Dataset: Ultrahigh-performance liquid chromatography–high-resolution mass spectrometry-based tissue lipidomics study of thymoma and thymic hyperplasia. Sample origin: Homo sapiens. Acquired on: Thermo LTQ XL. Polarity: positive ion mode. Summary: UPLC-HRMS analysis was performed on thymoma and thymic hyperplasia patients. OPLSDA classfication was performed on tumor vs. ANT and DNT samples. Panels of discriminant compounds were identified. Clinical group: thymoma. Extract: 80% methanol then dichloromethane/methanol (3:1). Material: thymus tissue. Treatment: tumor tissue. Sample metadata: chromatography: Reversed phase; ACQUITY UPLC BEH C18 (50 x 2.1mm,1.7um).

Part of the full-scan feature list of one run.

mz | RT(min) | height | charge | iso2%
810.643 | 6.91 | 1.2e4 | - | -
283.741 | 6.92 | 4.5e4 | - | -
202.148 | 6.92 | 4.1e4 | - | -
783.690 | 6.92 | 2.8e4 | - | -
198.857 | 6.92 | 2.7e4 | - | -
809.688 | 6.92 | 1.8e4 | - | -
818.587 | 6.92 | 1.7e4 | - | -
781.992 | 6.92 | 1.4e4 | 3 | -
198.979 | 6.92 | 1.4e4 | - | -
782.473 | 6.94 | 3.8e4 | - | -
884.612 | 6.94 | 3.6e4 | - | -
733.530 | 6.94 | 3.4e4 | - | -
732.494 | 6.94 | 2.3e4 | - | -
722.511 | 6.94 | 2.1e4 | - | -
810.553 | 6.94 | 2.0e4 | - | -
808.344 | 6.94 | 1.7e4 | 3 | -
808.835 | 6.94 | 1.5e4 | - | -
189.238 | 6.94 | 1.2e4 | - | -
782.834 | 6.95 | 2.5e4 | - | -
202.399 | 6.95 | 2.1e4 | - | -
965.481 | 6.95 | 1.5e4 | - | -
754.536 | 6.95 | 1.3e4 | - | -
808.304 | 6.95 | 1.3e4 | 2 | -
808.526 | 6.97 | 7.2e4 | 1 | -
808.639 | 6.97 | 6.6e4 | 1 | 24
808.696 | 6.97 | 3.8e4 | 1 | -
733.583 | 6.97 | 3.7e4 | - | -
808.485 | 6.97 | 3.1e4 | 1 | -
768.588 | 6.97 | 2.7e4 | - | -
754.572 | 6.97 | 2.3e4 | 1 | -
809.696 | 6.97 | 2.2e4 | - | -
808.318 | 6.97 | 1.5e4 | - | -
808.627 | 6.98 | 1.3e5 | - | -
809.550 | 6.98 | 7.9e4 | - | -
832.580 | 6.98 | 4.9e4 | 1 | -
742.536 | 6.98 | 2.4e4 | - | -
885.616 | 6.98 | 2.2e4 | - | -
115.122 | 6.98 | 1.5e4 | - | -
808.653 | 6.99 | 6.7e4 | 1 | -
808.509 | 6.99 | 6.4e4 | 1 | -
